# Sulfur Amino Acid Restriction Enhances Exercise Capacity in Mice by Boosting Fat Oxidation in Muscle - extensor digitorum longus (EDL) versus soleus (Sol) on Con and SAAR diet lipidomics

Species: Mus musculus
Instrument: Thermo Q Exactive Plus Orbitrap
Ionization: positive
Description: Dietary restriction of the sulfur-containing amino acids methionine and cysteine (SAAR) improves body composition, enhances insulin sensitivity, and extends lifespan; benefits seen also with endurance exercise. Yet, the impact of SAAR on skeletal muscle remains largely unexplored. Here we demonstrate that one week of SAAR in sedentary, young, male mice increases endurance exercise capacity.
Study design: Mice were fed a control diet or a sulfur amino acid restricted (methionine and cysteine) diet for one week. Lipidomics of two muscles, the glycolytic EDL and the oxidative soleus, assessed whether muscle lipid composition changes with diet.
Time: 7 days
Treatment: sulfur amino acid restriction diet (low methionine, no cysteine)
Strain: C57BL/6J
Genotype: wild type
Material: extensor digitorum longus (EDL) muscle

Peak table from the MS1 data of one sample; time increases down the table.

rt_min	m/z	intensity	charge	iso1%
9.79	473.396	3.0e5	-	-
9.81	282.279	1.9e6	1	20
9.81	257.226	1.5e6	1	21
9.81	293.283	5.1e5	-	-
9.81	304.260	3.3e5	-	-
9.84	368.425	2.0e6	1	23
9.84	699.603	1.5e6	1	53
9.84	806.554	9.7e5	1	46
9.84	721.585	5.1e5	1	51
9.84	339.289	4.0e5	-	-
9.84	466.410	4.0e5	-	-
9.86	352.190	8.9e5	1	26
9.91	552.402	1.6e6	1	33
9.91	566.514	5.0e5	1	39
9.91	612.504	4.4e5	1	37
9.91	303.289	4.1e5	-	-
9.91	549.416	3.7e5	2	53
9.91	536.503	3.3e5	-	-
9.91	489.391	2.9e5	-	-
9.93	381.372	1.9e6	1	25
9.93	484.436	1.2e6	1	35
9.93	550.519	5.4e5	1	32
9.93	251.237	5.0e5	-	-
9.93	554.514	3.3e5	-	-
9.93	379.281	3.2e5	-	-
9.93	596.525	2.9e5	-	-
9.95	365.341	1.8e6	1	22
9.95	349.310	8.3e5	1	26
9.95	854.553	6.8e5	1	59
9.95	347.195	4.7e5	-	-
9.95	357.299	4.4e5	-	-
9.95	480.441	3.7e5	-	-
9.95	345.278	3.4e5	-	-
9.97	739.702	2.0e6	1	42
9.97	763.703	4.6e5	1	52
9.97	826.759	3.9e5	1	59
10.00	777.718	9.1e5	1	45
10.00	798.765	8.4e5	1	55
10.00	726.707	6.0e5	1	55
10.00	840.775	4.0e5	1	67
10.00	770.734	3.9e5	1	69
10.00	663.639	3.8e5	1	57
10.00	422.383	3.7e5	-	-
10.00	645.627	2.7e5	-	-
10.02	625.587	8.6e5	1	46
10.02	297.221	3.8e5	-	-
10.02	486.451	3.1e5	-	-
10.02	479.399	2.8e5	-	-
10.04	319.262	1.4e6	1	23
10.04	647.570	2.9e5	-	-
10.07	783.671	1.8e6	1	56
10.07	797.687	1.5e6	1	46
10.07	384.325	1.4e6	1	19
10.07	718.644	1.4e6	1	45
10.07	739.574	1.1e6	1	44
10.07	406.309	1.1e6	-	-
10.07	860.744	8.4e5	1	56
10.07	379.201	8.2e5	1	25
10.07	568.478	6.4e5	1	21
10.07	847.732	5.7e5	1	29
10.07	701.023	4.2e5	1	53
10.07	834.729	4.0e5	1	57
10.07	992.745	3.5e5	1	50
10.07	379.393	3.1e5	-	-
10.07	424.237	3.0e5	-	-
10.09	683.608	2.4e6	1	61
10.09	790.702	1.9e6	1	57
10.09	760.691	1.1e6	1	51
10.09	732.660	7.1e5	1	52
10.09	327.289	5.2e5	-	-
10.09	698.542	3.9e5	1	37
10.09	874.760	3.4e5	1	48
10.09	832.712	3.4e5	1	70
10.09	382.367	3.1e5	-	-
10.11	533.279	2.3e6	1	35
10.11	310.154	1.4e6	1	18
10.11	790.508	4.4e5	1	54
10.11	702.214	4.3e5	1	53
10.11	811.702	3.3e5	1	61
10.14	846.728	9.4e5	-	-
10.14	804.487	7.5e5	1	50
10.14	948.718	6.4e5	1	58
10.14	477.383	6.1e5	-	-
10.14	503.399	5.7e5	1	31
10.16	310.310	8.2e5	-	-
10.16	804.746	5.1e5	-	-
10.16	466.461	3.3e5	-	-
10.16	478.387	3.2e5	-	-
10.18	463.414	8.5e5	1	39
10.18	788.543	6.2e5	1	46
10.18	485.431	4.4e5	-	-
10.18	518.405	4.4e5	-	-
10.18	492.477	3.8e5	-	-
10.18	408.308	3.7e5	-	-
10.21	325.309	1.8e6	1	23
10.21	367.356	8.7e5	1	22
10.21	898.580	5.6e5	-	-
10.21	654.514	5.0e5	1	37
10.23	365.302	1.0e6	1	24
10.23	270.279	7.9e5	1	27
